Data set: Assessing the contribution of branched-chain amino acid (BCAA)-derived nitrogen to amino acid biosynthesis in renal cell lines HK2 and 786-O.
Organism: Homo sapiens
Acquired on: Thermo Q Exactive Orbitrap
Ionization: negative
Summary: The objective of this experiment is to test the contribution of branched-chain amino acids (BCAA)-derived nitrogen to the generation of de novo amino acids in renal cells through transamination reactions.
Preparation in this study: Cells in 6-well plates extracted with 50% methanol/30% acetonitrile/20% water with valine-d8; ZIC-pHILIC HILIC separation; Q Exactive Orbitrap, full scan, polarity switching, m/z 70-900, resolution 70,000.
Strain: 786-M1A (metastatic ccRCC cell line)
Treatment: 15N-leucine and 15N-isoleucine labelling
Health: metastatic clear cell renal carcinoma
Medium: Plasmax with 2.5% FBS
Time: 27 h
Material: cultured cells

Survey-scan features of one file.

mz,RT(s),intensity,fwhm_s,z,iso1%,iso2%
504.629,391,1.3e5,29,-,-,-
500.635,391,1.2e5,28,-,-,-
389.889,391,1.2e5,15,-,-,-
316.980,391,1.1e5,15,-,-,-
348.875,391,9.8e4,16,-,-,-
558.593,391,8.9e4,30,-,-,-
620.546,391,8.8e4,7,-,-,-
132.885,391,7.3e4,6,-,-,-
152.029,391,6.8e4,14,-,-,-
354.909,391,6.1e4,6,-,-,-
444.863,391,5.4e4,13,-,-,-
98.970,391,5.3e4,14,-,-,-
215.041,393,5.0e5,11,-,-,-
390.885,393,4.3e5,22,1,30,52
326.759,393,3.3e5,35,-,-,-
414.875,393,2.8e5,14,1,34,28
396.865,393,2.1e5,19,1,35,23
173.957,393,2.1e5,23,-,-,-
272.795,393,2.0e5,36,-,-,-
207.978,393,1.3e5,10,-,-,-
562.587,393,1.2e5,29,-,-,-
446.670,393,1.1e5,31,-,-,-
99.970,393,9.9e4,54,-,-,-
164.839,393,8.6e4,11,-,-,-
370.868,393,7.5e4,19,-,-,-
618.549,393,7.3e4,8,-,-,-
561.859,393,5.8e4,10,-,-,-
576.563,393,4.9e4,19,-,-,-
364.889,394,6.9e5,16,1,25,50
266.803,394,4.4e5,39,-,-,-
154.947,394,4.2e5,44,-,-,-
335.902,394,3.2e5,23,-,-,-
440.872,394,3.2e5,20,-,-,-
140.010,394,2.7e5,11,-,-,-
183.015,394,2.6e5,13,-,-,-
502.632,394,1.8e5,25,-,-,-
251.018,394,1.5e5,13,-,-,-
439.875,394,1.4e5,19,-,-,-
154.880,394,1.4e5,34,-,-,-
518.849,394,1.3e5,14,-,-,-
138.875,394,1.1e5,10,-,-,-
96.966,394,1.1e5,25,-,-,-
208.904,394,1.1e5,14,-,-,-
209.975,394,9.2e4,11,-,-,-
154.928,394,7.9e4,13,-,-,-
519.848,394,7.9e4,8,-,-,-
318.060,394,7.8e4,11,-,-,-
108.937,394,7.5e4,66,-,-,-
506.626,394,6.8e4,10,-,-,-
155.947,394,6.6e4,18,-,-,-
146.046,394,6.6e4,15,-,-,-
252.924,394,6.5e4,8,-,-,-
562.856,394,6.1e4,17,-,-,-
307.073,394,4.9e4,9,-,-,-
311.912,395,7.3e5,41,-,-,-
313.908,395,6.8e5,41,-,-,-
128.892,395,6.2e5,5,1,11,98
169.098,395,5.9e5,19,1,10,-
174.946,395,4.1e5,23,-,-,-
380.905,395,3.1e5,22,1,24,-
310.902,395,2.7e5,20,-,-,-
292.891,395,1.2e5,39,-,-,-
469.002,395,9.7e4,16,-,-,-
413.879,395,9.1e4,11,-,-,-
458.882,395,8.5e4,18,-,-,-
162.842,395,8.0e4,13,-,-,-
121.944,395,5.0e4,18,-,-,-
368.883,395,5.0e4,11,-,-,-
132.946,397,4.1e5,23,-,-,-
152.883,397,3.9e5,32,-,-,-
233.924,397,3.7e5,29,-,-,-
132.886,397,2.5e5,11,-,-,-
210.842,397,2.1e5,36,-,-,-
239.003,397,2.0e5,25,-,-,-
315.904,397,2.0e5,44,1,10,-
379.909,397,1.8e5,22,-,-,-
356.915,397,1.8e5,36,-,-,-
236.928,397,1.7e5,39,-,-,-
208.845,397,1.7e5,39,-,-,-
434.892,397,1.5e5,38,1,46,-
306.076,397,1.4e5,23,-,-,-
212.839,397,1.2e5,24,-,-,-
442.867,397,1.2e5,15,-,-,-
474.842,397,9.9e4,20,-,-,-
262.783,397,8.7e4,15,-,-,-
284.774,397,7.4e4,15,-,-,-
483.882,397,6.6e4,13,-,-,-
264.781,397,6.5e4,16,-,-,-
282.777,397,5.7e4,10,-,-,-
207.072,397,5.2e4,9,-,-,-
457.886,397,4.9e4,9,-,-,-
234.930,398,4.0e5,39,-,-,-
134.943,398,1.3e5,38,-,-,-
233.934,398,1.1e5,38,-,-,-
205.075,398,1.0e5,13,-,-,-
441.871,398,1.0e5,14,-,-,-
78.959,398,9.0e4,33,-,-,-
357.915,398,8.8e4,15,-,-,-
302.927,398,8.5e4,28,-,-,-
395.868,398,7.0e4,15,-,-,-
517.852,398,6.3e4,13,-,-,-
202.828,398,6.0e4,17,-,-,-
363.971,398,5.6e4,15,-,-,-
406.902,399,1.7e5,33,-,-,-
148.863,399,1.4e5,29,-,-,-
334.912,399,1.4e5,33,-,-,-
316.901,399,1.1e5,24,-,-,-
204.825,399,7.0e4,24,-,-,-
219.186,399,5.8e4,13,-,-,-
92.931,399,5.8e4,19,-,-,-
301.931,399,5.7e4,31,-,-,-
260.786,399,5.3e4,10,-,-,-
510.875,399,5.0e4,19,-,-,-
150.886,400,3.5e5,53,-,-,-
248.054,400,3.3e5,61,-,-,-
433.896,400,7.7e4,37,-,-,-
235.931,400,7.6e4,37,-,-,-
304.015,400,7.0e4,62,-,-,-
306.012,400,5.3e4,34,-,-,-
135.945,400,4.9e4,13,-,-,-
144.869,402,4.3e5,32,-,-,-
146.866,402,4.3e5,32,-,-,-
355.919,402,8.9e4,32,-,-,-
484.879,402,8.5e4,16,-,-,-
254.938,403,4.6e5,38,-,-,-
275.935,404,1.9e5,32,-,-,-
98.974,404,1.5e5,29,-,-,-
128.900,404,1.2e5,37,-,-,-
216.964,404,1.0e5,27,-,-,-
346.891,405,1.8e5,32,-,-,-
200.951,405,1.1e5,32,-,-,-
358.912,405,7.7e4,32,-,-,-
146.082,407,5.1e5,8,-,-,-
257.924,408,2.4e5,34,-,-,-
260.917,408,1.1e5,25,-,-,-
96.961,408,9.8e4,6,-,-,-
247.060,408,7.8e4,48,-,-,-
276.931,409,7.5e5,34,-,-,-
329.922,409,7.5e5,38,-,-,-
253.941,409,2.4e5,36,-,-,-
259.920,409,1.6e5,37,-,-,-
277.931,409,1.5e5,34,-,-,-
436.889,409,7.5e4,29,-,-,-
278.937,409,7.0e4,28,-,-,-
271.147,409,5.7e4,17,-,-,-
112.017,410,1.7e5,18,-,-,-
127.015,412,5.1e4,36,-,-,-
129.092,413,3.7e5,9,-,-,-
195.976,413,1.2e5,20,-,-,-
278.928,414,7.9e4,29,-,-,-
348.888,414,6.6e4,32,-,-,-
108.902,416,1.2e5,32,-,-,-
89.969,416,5.6e4,27,-,-,-
286.880,416,5.3e4,17,-,-,-
199.954,417,1.9e5,34,-,-,-
142.972,417,1.3e5,29,-,-,-
96.967,417,1.2e5,9,-,-,-
255.938,417,5.9e4,32,-,-,-
197.957,418,4.0e5,33,-,-,-
117.019,418,3.0e5,15,-,-,-
251.945,418,2.9e5,39,-,-,-
97.973,418,2.3e5,62,-,-,-
196.065,418,1.5e5,43,-,-,-
140.976,418,1.5e5,31,-,-,-
142.051,418,1.1e5,38,-,-,-
126.903,418,1.0e5,44,-,-,-
110.899,418,8.1e4,34,-,-,-
118.899,418,6.1e4,52,-,-,-
112.985,419,2.2e5,48,-,-,-
132.886,419,1.7e5,9,-,-,-
96.973,419,1.3e5,34,-,-,-
197.973,419,6.4e4,13,-,-,-
125.946,419,5.6e4,6,-,-,-
144.970,419,4.9e4,14,-,-,-
288.877,419,4.8e4,14,-,-,-
193.979,421,1.0e5,22,-,-,-
87.972,421,8.1e4,18,-,-,-
301.982,421,5.5e4,9,-,-,-
131.071,421,4.9e4,12,-,-,-
183.082,422,2.7e5,32,-,-,-
87.009,422,2.3e5,61,-,-,-
116.035,422,1.7e5,29,-,-,-
88.004,422,1.5e5,23,-,-,-
131.035,422,1.1e5,30,-,-,-
102.019,422,7.9e4,16,-,-,-
111.015,423,9.1e4,16,-,-,-
117.019,424,4.2e5,10,-,-,-
216.043,424,3.6e5,6,-,-,-
112.023,424,3.5e5,5,-,-,-
232.051,424,3.1e5,9,-,-,-
254.033,424,2.8e5,9,-,-,-
321.003,424,2.1e5,8,-,-,-
234.048,424,2.1e5,8,-,-,-
487.013,424,1.4e5,5,-,-,-
218.040,424,1.0e5,10,-,-,-
183.015,424,8.2e4,6,-,-,-
376.118,424,7.3e4,9,-,-,-
100.971,424,7.2e4,34,-,-,-
395.152,424,7.2e4,6,-,-,-
204.040,424,7.1e4,15,-,-,-
168.077,424,6.8e4,6,-,-,-
136.877,424,6.2e4,6,-,-,-
240.023,424,5.4e4,8,-,-,-
547.819,424,4.9e4,5,-,-,-
319.006,426,6.3e5,24,-,-,-
157.036,426,5.7e5,11,1,10,-
361.007,426,5.1e5,8,1,13,-
390.029,426,5.0e5,6,-,-,-
269.058,426,3.9e5,5,-,-,-
392.022,426,3.9e5,5,-,-,-
179.056,426,2.9e5,14,-,-,-
245.043,426,2.8e5,33,-,-,-
234.921,426,2.7e5,10,-,-,-
282.033,426,2.5e5,24,-,-,-
256.030,426,2.2e5,11,-,-,-
313.048,426,2.2e5,5,-,-,-
290.905,426,2.1e5,9,-,-,-
468.006,426,1.9e5,5,-,-,-
238.025,426,1.8e5,19,-,-,-
369.950,426,1.5e5,10,-,-,-
360.010,426,1.5e5,9,-,-,-
346.878,426,1.5e5,11,-,-,-
365.888,426,1.3e5,8,-,-,-
174.954,426,1.3e5,48,-,-,-
371.947,426,1.3e5,15,-,-,-
178.054,426,1.2e5,42,-,-,-
156.043,426,1.1e5,5,-,-,-
318.009,426,1.1e5,28,-,-,-
139.984,426,1.1e5,8,-,-,-
247.040,426,1.1e5,30,-,-,-
438.984,426,1.1e5,6,-,-,-
373.944,426,1.0e5,9,-,-,-
119.947,426,9.8e4,5,-,-,-
365.045,426,9.7e4,9,-,-,-
138.875,426,9.6e4,5,-,-,-
429.905,426,8.7e4,9,-,-,-
193.013,426,8.7e4,10,-,-,-
431.902,426,8.5e4,6,-,-,-
377.148,426,7.9e4,8,-,-,-
163.024,426,7.9e4,10,-,-,-
189.096,426,7.4e4,6,-,-,-
162.842,426,7.0e4,9,-,-,-
533.052,426,6.9e4,11,-,-,-
269.900,426,6.7e4,8,-,-,-
487.864,426,6.7e4,5,-,-,-
99.009,426,6.3e4,33,-,-,-
114.031,426,6.0e4,11,-,-,-
244.059,427,5.8e5,10,-,-,-
212.928,427,5.7e5,8,-,-,-
268.901,427,4.9e5,15,-,-,-
366.885,427,3.0e5,10,1,27,-
345.010,427,3.0e5,11,-,-,-
576.109,427,1.7e5,5,-,-,-
130.051,427,1.3e5,52,-,-,-
290.060,427,9.4e4,14,-,-,-
346.007,427,8.6e4,6,-,-,-
489.861,427,6.2e4,9,-,-,-
114.056,428,5.5e5,15,-,-,-
273.101,428,5.2e5,11,1,18,34
575.111,428,2.6e5,8,-,-,-
270.898,428,2.1e5,11,-,-,-
160.841,428,1.7e5,9,-,-,-
162.839,428,1.6e5,6,-,-,-
150.889,428,1.1e5,69,-,-,-
103.040,428,1.1e5,139,-,-,-
153.868,428,8.3e4,15,-,-,-
189.076,428,8.1e4,13,-,-,-
328.168,428,8.0e4,15,-,-,-
136.033,428,7.5e4,15,-,-,-
473.096,428,6.7e4,13,-,-,-
187.097,428,6.2e4,19,-,-,-
233.102,428,5.8e4,10,-,-,-
130.957,430,6.9e5,10,-,-,-
287.064,430,4.4e5,11,1,17,-
162.040,430,2.9e5,10,-,-,-
329.152,430,2.6e5,13,1,24,54
287.102,430,1.6e5,13,-,-,-
185.081,430,1.3e5,201,-,-,-
114.936,430,1.3e5,10,-,-,-
294.179,430,9.5e4,16,-,-,-
215.092,430,6.2e4,9,-,-,-
121.029,431,6.6e5,36,-,-,-
288.043,431,1.4e5,9,-,-,-
242.103,431,1.1e5,11,-,-,-
82.954,431,1.1e5,11,-,-,-
347.007,431,1.1e5,13,-,-,-
287.087,431,7.8e4,9,-,-,-
227.128,431,6.7e4,9,-,-,-
415.138,431,5.4e4,6,-,-,-
191.019,431,5.4e4,13,-,-,-
100.985,432,6.0e5,8,-,-,-
135.894,432,3.8e5,24,-,-,-
124.122,432,3.5e5,24,-,-,-
98.025,432,2.5e5,179,-,-,-
112.040,432,1.1e5,111,-,-,-
171.102,432,1.0e5,114,-,-,-
256.059,432,1.0e5,15,-,-,-
161.045,432,1.0e5,22,-,-,-
76.959,432,7.3e4,19,-,-,-
260.980,432,6.0e4,11,-,-,-
475.094,432,5.0e4,14,-,-,-
155.865,432,5.0e4,8,-,-,-
103.999,433,5.5e5,13,-,-,-
170.833,433,5.1e5,33,-,-,-
168.836,433,3.2e5,37,-,-,-
309.034,433,8.6e4,14,-,-,-
115.053,433,8.2e4,32,-,-,-
174.839,433,7.6e4,11,-,-,-
258.982,433,7.6e4,6,-,-,-
399.130,433,6.9e4,8,-,-,-
147.030,433,6.2e4,14,-,-,-
75.009,433,6.0e4,33,-,-,-
120.949,433,5.5e4,25,-,-,-
199.097,433,5.3e4,8,-,-,-
84.951,433,5.3e4,10,-,-,-
173.828,435,6.2e5,32,-,-,-
123.902,435,5.9e5,8,-,-,-
248.973,435,2.9e5,156,-,-,-
125.900,435,1.8e5,6,-,-,-
118.951,435,1.2e5,37,-,-,-
113.061,435,8.7e4,54,-,-,-
172.842,435,8.4e4,11,-,-,-
126.905,435,6.4e4,15,-,-,-
127.026,435,5.3e4,10,-,-,-
204.087,435,5.2e4,30,-,-,-
201.076,435,4.8e4,18,-,-,-
129.092,436,6.3e5,28,-,-,-
84.009,436,3.7e5,91,-,-,-
124.122,436,3.7e5,44,-,-,-
172.829,436,2.8e5,34,-,-,-
154.037,436,2.6e5,107,-,-,-
227.201,436,1.1e5,126,-,-,-
202.048,436,9.9e4,15,-,-,-
206.103,436,7.5e4,19,-,-,-
76.970,437,2.0e5,19,-,-,-
135.971,437,1.7e5,197,-,-,-
141.017,437,8.1e4,18,-,-,-
301.071,437,7.1e4,15,-,-,-
341.171,437,6.8e4,14,-,-,-
259.075,437,4.8e4,11,-,-,-
114.056,438,7.1e5,45,-,-,-
146.024,438,2.6e5,206,-,-,-
197.807,438,2.0e5,23,-,-,-
417.179,438,7.6e4,18,-,-,-
83.014,438,5.1e4,13,-,-,-
160.097,440,1.5e5,19,-,-,-
158.983,440,8.7e4,15,-,-,-
214.070,440,6.0e4,25,-,-,-
455.080,440,5.1e4,9,-,-,-
84.009,441,4.3e5,7,-,-,-
144.111,441,1.3e5,203,-,-,-
93.019,441,1.1e5,22,-,-,-
153.071,441,8.5e4,191,-,-,-
131.071,441,5.1e4,22,-,-,-
85.029,442,2.9e5,62,-,-,-
149.045,442,5.7e4,36,-,-,-
185.006,442,5.6e4,17,-,-,-
211.001,442,5.3e4,8,-,-,-
121.029,444,7.5e5,31,-,-,-
96.977,444,2.1e5,10,-,-,-
175.825,444,6.5e4,27,-,-,-
264.947,444,5.8e4,10,-,-,-
195.810,445,1.4e5,28,-,-,-
199.804,445,8.8e4,18,-,-,-
94.993,445,6.6e4,20,-,-,-
167.027,445,5.4e4,15,-,-,-
256.236,446,8.9e4,69,-,-,-
284.267,446,5.9e4,98,-,-,-
230.016,446,5.6e4,19,-,-,-
335.049,447,5.8e5,15,1,10,-
165.005,447,2.2e5,25,-,-,-
168.018,447,1.7e5,19,-,-,-
213.784,447,1.0e5,27,-,-,-
174.828,447,9.5e4,32,-,-,-
131.084,447,8.3e4,93,-,-,-
202.997,447,5.5e4,18,-,-,-
90.971,449,2.5e5,28,-,-,-
139.026,449,9.3e4,15,-,-,-
102.056,450,3.1e5,27,-,-,-
102.064,450,2.0e5,560,-,-,-
224.979,450,1.3e5,18,-,-,-
213.078,450,1.2e5,205,-,-,-
346.878,450,9.9e4,31,-,-,-
215.781,450,9.7e4,19,-,-,-
155.107,450,8.3e4,107,-,-,-
138.019,451,5.5e5,38,-,-,-
166.013,451,2.6e5,22,-,-,-
183.015,451,1.4e5,23,-,-,-
228.995,451,5.4e4,14,-,-,-
115.040,452,2.4e5,302,-,-,-
89.024,452,2.2e5,14,-,-,-
189.002,452,1.2e5,18,-,-,-
211.786,452,5.8e4,27,-,-,-
180.926,454,9.4e4,34,-,-,-
286.890,454,6.2e4,34,-,-,-
220.992,454,5.1e4,10,-,-,-
166.997,454,4.9e4,8,-,-,-
365.888,455,5.1e4,24,-,-,-
165.040,456,6.1e5,65,1,6,-
246.897,456,9.6e4,27,-,-,-
